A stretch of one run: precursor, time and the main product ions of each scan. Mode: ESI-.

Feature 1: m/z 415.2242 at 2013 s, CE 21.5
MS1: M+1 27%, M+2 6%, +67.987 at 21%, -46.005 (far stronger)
212.910=100
112.984=74
345.937=61
344.846=54
66.976=49
201.192=48
72.005=39

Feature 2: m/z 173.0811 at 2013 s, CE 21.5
173.081=100
111.080=57
112.984=10
59.012=8
78.953=7
129.055=6
127.111=4
76.957=4
129.878=3
129.091=3
156.893=3
155.070=3
87.991=2
85.091=2

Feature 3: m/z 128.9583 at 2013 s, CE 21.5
85.028=100
101.023=48

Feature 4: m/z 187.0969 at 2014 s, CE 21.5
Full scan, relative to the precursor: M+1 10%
187.097=100
125.096=51
159.893=21
158.892=16
143.898=15
142.897=9
99.924=5
115.919=4
126.099=3
175.941=3
59.012=3
116.927=2
169.086=2
125.060=2

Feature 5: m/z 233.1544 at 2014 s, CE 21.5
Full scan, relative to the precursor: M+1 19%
233.153=100
138.999=29
201.940=22
200.940=20
112.984=8
159.893=7
188.942=7
158.892=5
157.884=5
200.866=3
201.864=3
159.065=3
176.942=2
158.883=2

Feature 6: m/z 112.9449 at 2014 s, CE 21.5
68.994=100
59.049=2

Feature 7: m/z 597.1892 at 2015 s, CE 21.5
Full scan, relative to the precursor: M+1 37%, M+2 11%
158.974=100
115.919=50
100.932=19
112.984=14
203.137=3
415.413=3
81.871=3
500.794=3
376.700=3
595.536=3

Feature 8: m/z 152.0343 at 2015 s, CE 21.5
152.034=100
108.045=5
122.036=4
120.895=4
109.029=4
78.957=3
63.907=2
109.038=2

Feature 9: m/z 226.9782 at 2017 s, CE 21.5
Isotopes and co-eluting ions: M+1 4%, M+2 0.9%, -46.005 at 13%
112.984=100
68.994=8

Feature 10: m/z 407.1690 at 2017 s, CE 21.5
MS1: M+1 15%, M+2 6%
112.984=100
70.466=25
68.994=7
180.335=4
184.321=3
93.600=3

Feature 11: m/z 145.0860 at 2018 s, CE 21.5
115.919=100
100.932=35
83.049=34
101.059=30
145.086=28
99.080=16
116.920=10
70.878=7
101.933=4
116.927=4
127.038=4
79.033=3
60.053=3
53.068=3

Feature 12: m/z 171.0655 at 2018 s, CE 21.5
112.984=100
127.075=91
76.956=61
171.065=48
74.960=39
71.102=39
102.955=19
68.994=14
126.879=9
83.049=8
71.049=7
117.008=7
67.009=6
59.012=6

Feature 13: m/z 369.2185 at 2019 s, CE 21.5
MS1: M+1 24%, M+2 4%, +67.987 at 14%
295.182=100
233.166=63
69.953=35
232.987=33
69.949=19
112.985=7
178.087=6
137.001=5

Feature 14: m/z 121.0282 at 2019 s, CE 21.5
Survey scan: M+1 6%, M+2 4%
121.028=100
70.386=15
94.028=3
79.800=2
71.460=2
79.485=2
97.265=2
88.398=2
57.452=2
112.668=2
105.690=2

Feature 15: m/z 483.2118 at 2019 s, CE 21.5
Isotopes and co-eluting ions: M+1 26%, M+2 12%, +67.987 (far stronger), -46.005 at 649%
158.975=100
112.984=72
115.919=48
100.932=18
62.910=12
249.206=11
166.910=11
105.951=10

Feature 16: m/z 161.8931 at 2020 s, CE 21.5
161.894=100
70.652=21
68.625=3
125.872=3
55.883=3
116.616=3

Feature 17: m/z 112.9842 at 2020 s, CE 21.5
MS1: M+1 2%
68.994=100
112.984=10

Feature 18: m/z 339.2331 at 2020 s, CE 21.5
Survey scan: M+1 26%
339.233=100
163.112=4

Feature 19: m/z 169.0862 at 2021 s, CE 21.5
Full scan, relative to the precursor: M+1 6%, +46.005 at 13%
125.096=100
169.086=41
71.001=11
71.049=9
125.059=8
97.064=8
123.081=6
71.005=6
141.091=4
83.049=4
101.964=3
107.049=3
52.986=3
65.954=2

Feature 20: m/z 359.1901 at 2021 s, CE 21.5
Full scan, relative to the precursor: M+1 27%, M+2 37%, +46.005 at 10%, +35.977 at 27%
233.166=100
112.984=54
359.186=47
295.182=46
106.001=26

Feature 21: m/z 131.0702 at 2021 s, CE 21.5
131.070=100
87.044=89
70.948=46
85.064=36
70.944=23
113.924=20
113.023=13

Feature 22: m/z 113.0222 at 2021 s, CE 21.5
68.994=100
59.049=2

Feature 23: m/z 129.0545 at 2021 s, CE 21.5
85.028=100
61.987=34
129.054=30
101.023=23
87.945=22
52.951=20

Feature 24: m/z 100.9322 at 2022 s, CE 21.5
100.932=100
61.948=2
87.959=2
90.053=2

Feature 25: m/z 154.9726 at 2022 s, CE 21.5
112.984=100
60.986=29
68.994=18
58.990=12
154.973=3
111.044=3
111.080=2

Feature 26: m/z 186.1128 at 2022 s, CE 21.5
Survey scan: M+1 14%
186.113=100
125.096=56
158.892=18
142.897=12
112.985=3
169.086=3
142.095=2
141.969=2

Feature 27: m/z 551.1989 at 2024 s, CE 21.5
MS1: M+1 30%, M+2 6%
112.984=100
68.994=11

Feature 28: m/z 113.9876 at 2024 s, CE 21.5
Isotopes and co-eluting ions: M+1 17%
68.994=100
69.998=81
113.988=20
59.049=6
57.033=5

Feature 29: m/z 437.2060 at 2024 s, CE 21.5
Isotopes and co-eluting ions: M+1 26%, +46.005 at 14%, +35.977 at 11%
112.984=100
68.994=9

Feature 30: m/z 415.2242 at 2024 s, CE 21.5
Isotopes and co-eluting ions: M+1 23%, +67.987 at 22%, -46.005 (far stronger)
112.984=100
213.912=57
344.965=57
115.032=56
205.141=56
71.889=50

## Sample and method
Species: Solanum lycopersicum
Acquired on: Thermo Q Exactive Plus Orbitrap
Method: C30 reversed phase, negative mode
Material: roots
Extract: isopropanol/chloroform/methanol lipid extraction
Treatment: hypoxia (48 h waterlogging)
Strain: Moneymaker
Sample: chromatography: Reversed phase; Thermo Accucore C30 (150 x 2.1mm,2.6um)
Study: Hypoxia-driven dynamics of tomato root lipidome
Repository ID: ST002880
